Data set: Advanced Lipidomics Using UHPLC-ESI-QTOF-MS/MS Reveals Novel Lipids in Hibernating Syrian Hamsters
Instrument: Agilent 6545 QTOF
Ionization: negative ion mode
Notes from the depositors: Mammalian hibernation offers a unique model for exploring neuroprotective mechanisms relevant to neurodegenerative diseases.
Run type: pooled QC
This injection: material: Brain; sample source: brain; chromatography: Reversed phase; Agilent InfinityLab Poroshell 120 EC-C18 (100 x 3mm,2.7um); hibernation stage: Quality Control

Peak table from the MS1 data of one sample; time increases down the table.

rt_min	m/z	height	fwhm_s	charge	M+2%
12.25	854.708	4.9e3	5	-	-
12.25	242.965	1.0e3	73	-	-
12.25	627.522	8.9e2	7	-	-
12.25	1014.787	4.9e3	6	1	-
12.25	1026.774	2.3e3	4	1	107
12.25	1054.786	2.0e3	3	1	106
12.25	1052.788	1.6e3	4	1	-
12.25	651.556	1.0e3	2	-	-
12.25	242.176	1.0e3	2	-	-
12.25	483.306	9.4e2	8	-	-
12.25	143.021	8.3e2	17	-	-
12.26	898.733	2.7e3	3	1	-
12.26	579.535	2.0e3	18	1	-
12.26	1545.975	1.2e3	4	-	-
12.26	838.713	1.0e3	2	-	-
12.27	938.757	5.5e3	3	1	-
12.27	581.529	2.7e3	3	1	-
12.27	1036.724	2.3e3	3	1	37
12.27	677.569	1.8e3	4	-	-
12.27	240.968	1.7e3	81	-	-
12.27	1058.706	1.1e3	2	-	-
12.28	954.721	5.6e3	3	1	29
12.28	928.700	4.0e3	5	1	-
12.28	926.691	3.4e3	3	1	-
12.28	565.519	1.9e3	33	-	-
12.28	894.620	9.3e2	3	-	-
12.28	1518.947	9.1e2	4	-	-
12.28	670.576	7.9e2	3	-	-
12.29	741.603	5.6e3	4	1	21
12.29	695.582	5.2e3	4	-	-
12.29	902.685	5.1e3	6	-	-
12.29	626.359	3.9e3	3	1	-
12.29	899.683	2.3e3	4	1	-
12.29	1010.703	1.7e3	4	-	-
12.29	1495.960	1.6e3	7	1	-
12.29	809.608	1.3e3	3	-	-
12.29	1066.690	1.3e3	4	-	-
12.29	861.677	1.1e3	3	-	-
12.29	782.687	9.4e2	2	-	-
12.29	340.329	8.2e2	2	-	-
12.29	648.628	2.8e3	3	1	-
12.29	984.689	2.3e3	6	1	-
12.29	658.589	1.5e3	3	-	-
12.29	736.607	1.2e3	3	-	-
12.29	925.696	1.0e3	3	-	-
12.29	887.694	9.1e2	2	-	-
12.29	671.539	8.2e2	2	-	-
12.30	691.544	4.2e3	4	1	43
12.30	884.718	2.4e3	3	1	-
12.30	719.590	2.3e3	44	-	-
12.30	1004.768	1.8e3	2	-	-
12.30	759.613	1.8e3	7	-	-
12.30	1521.974	1.3e3	6	1	-
12.30	721.598	1.1e3	4	-	-
12.30	1445.944	8.8e2	11	1	-
12.30	625.568	8.5e2	9	-	-
12.30	288.994	8.0e2	4	-	-
12.31	752.676	3.9e3	4	1	18
12.31	755.651	1.5e3	5	1	-
12.31	1543.960	1.0e3	2	1	-
12.31	331.263	9.1e2	2	-	-
12.32	409.404	5.8e3	32	-	-
12.32	696.605	4.6e3	3	-	-
12.32	774.622	3.1e3	3	-	-
12.32	1030.783	2.0e3	3	1	-
12.32	652.608	2.0e3	16	-	-
12.32	728.628	1.7e3	4	-	-
12.32	660.629	1.2e3	2	-	-
12.32	965.997	7.9e2	4	-	-
12.33	670.590	4.3e3	3	1	39
12.33	729.634	4.0e3	4	1	-
12.33	983.017	3.0e3	3	-	-
12.33	702.614	2.8e3	4	1	40
12.33	666.637	2.4e3	3	1	-
12.33	1032.797	2.2e3	3	1	-
12.33	779.635	2.2e3	8	-	-
12.33	700.601	1.4e3	4	1	-
12.33	731.613	8.9e2	8	-	-
12.33	893.612	8.8e2	4	-	-
12.33	341.201	8.7e2	4	-	-
12.34	748.607	3.4e3	3	1	-
12.34	734.665	3.0e3	3	1	-
12.34	1471.961	2.9e3	4	1	-
12.34	780.634	2.6e3	5	1	-
12.34	664.624	2.5e3	4	1	-
12.34	1493.944	1.7e3	3	1	-
12.34	727.618	1.6e3	5	-	-
12.34	634.614	1.5e3	3	-	-
12.34	732.625	1.4e3	4	1	-
12.34	871.688	1.3e3	3	-	-
12.34	695.549	1.0e3	14	-	-
12.34	842.708	3.3e3	3	1	-
12.34	410.407	2.4e3	29	-	-
12.34	759.643	1.7e3	6	-	-
12.34	878.683	1.6e3	3	-	-
12.34	1006.782	1.4e3	4	1	-
12.34	1012.773	9.6e2	2	1	-
12.35	1008.798	2.9e3	3	1	-
12.35	982.783	1.4e3	2	1	-
12.35	678.639	1.2e3	3	-	-
12.35	902.727	1.1e3	2	1	-
12.35	221.153	9.9e2	51	-	-
12.35	563.542	8.0e2	6	-	-
12.36	948.626	3.2e3	4	1	23
12.36	1497.978	2.9e3	3	1	-
12.36	424.423	2.8e3	33	-	-
12.36	890.688	2.7e3	3	-	-
12.36	1519.960	1.9e3	3	1	-
12.36	1030.629	1.7e3	4	1	-
12.36	914.729	1.7e3	3	1	-
12.36	621.581	1.5e3	12	1	-
12.36	917.704	1.3e3	2	-	-
12.36	1443.928	1.2e3	2	1	-
12.36	483.305	1.1e3	36	-	-
12.36	845.671	1.1e3	2	-	-
12.36	1112.632	9.8e2	3	1	-
12.36	101.001	8.7e2	10	-	-
12.37	892.640	3.9e3	4	1	-
12.37	758.606	2.3e3	4	-	-
12.37	974.641	2.1e3	4	1	-
12.37	1421.946	1.7e3	4	1	-
12.37	607.551	1.5e3	3	-	-
12.37	814.633	1.4e3	3	1	-
12.37	957.723	8.7e2	4	-	-
12.37	978.790	8.6e2	2	-	-
12.37	1056.643	8.4e2	2	-	-
12.38	1016.803	3.1e3	3	1	-
12.38	875.719	2.3e3	5	-	-
12.38	1042.818	1.9e3	3	1	-
12.39	1447.962	3.1e3	3	1	-
12.39	639.556	2.9e3	3	1	-
12.39	1040.801	1.7e3	4	1	-
12.39	1039.792	1.1e3	3	-	-
12.39	217.002	3.6e3	113	-	-
12.39	641.528	3.5e3	4	1	44
12.39	309.279	3.0e3	5	-	-
12.39	1469.945	2.2e3	3	1	-
12.39	399.310	1.1e3	3	-	-
12.39	582.389	8.4e2	9	-	-
12.39	858.621	8.0e2	37	-	-
12.40	482.298	1.6e3	3	-	-
12.40	870.581	9.5e2	12	-	-
12.41	1473.976	2.3e3	10	1	-
12.41	1496.963	1.4e3	6	-	-
12.41	772.656	9.8e2	4	-	-
12.41	886.734	9.0e2	2	-	-
12.41	139.005	8.1e2	31	-	-
12.42	659.537	3.5e3	4	1	38
12.43	685.554	6.4e3	4	1	45
12.43	457.275	1.8e3	52	-	-
12.43	1523.989	1.6e3	6	1	-
12.43	1014.786	1.2e3	7	1	-
12.43	892.603	8.9e2	23	-	-
12.44	1056.800	1.5e3	3	1	-
12.44	205.159	1.2e3	44	-	-
12.44	723.668	1.2e3	2	-	-
12.44	1423.960	1.2e3	3	1	-
12.44	898.735	1.1e3	2	-	-
12.44	341.197	9.8e2	13	-	-
12.44	1545.973	8.3e2	3	1	-
12.44	505.497	8.2e2	3	-	-
12.44	718.590	6.1e3	107	-	-
12.44	766.691	1.4e3	5	1	-
12.44	433.317	1.3e3	50	-	-
12.44	916.699	8.3e2	4	-	-
12.44	712.572	8.3e2	3	-	-
12.45	696.650	6.5e3	4	1	16
12.45	692.655	3.6e3	4	1	-
12.46	1018.819	3.0e3	4	1	27
12.46	131.034	1.3e3	17	-	-
12.46	964.773	1.2e3	2	-	-
12.46	742.650	1.2e3	7	-	-
12.46	699.626	1.1e3	8	-	-
12.46	1080.820	1.1e3	3	1	-
12.46	769.669	9.9e2	5	-	-
12.46	788.637	8.0e2	2	-	-
12.47	990.788	2.2e3	3	1	-
12.47	729.633	1.4e3	14	-	-
12.47	716.629	1.2e3	4	-	-
12.47	761.629	1.1e3	5	-	-
12.47	101.001	9.4e2	5	-	-
12.48	684.604	6.5e3	3	1	41
12.48	740.676	4.9e3	4	1	19
12.48	885.703	2.9e3	3	1	-
12.48	856.724	2.1e3	3	1	-
12.48	743.650	2.0e3	4	1	-
12.48	773.660	1.8e3	5	1	-
12.48	861.658	1.3e3	3	-	-
12.48	824.658	1.3e3	6	1	-
12.48	770.684	1.3e3	6	1	-
12.48	678.640	9.1e2	3	-	-
12.48	795.658	8.8e2	3	-	-
12.48	101.060	8.5e2	41	-	-
12.48	888.682	8.1e2	2	-	-
12.48	680.652	8.1e2	3	-	-
12.49	762.622	4.5e3	4	1	14
12.49	1499.993	2.9e3	4	1	54
12.49	746.640	2.1e3	4	1	41
12.49	648.629	2.0e3	3	1	-
12.49	738.654	1.3e3	8	-	-
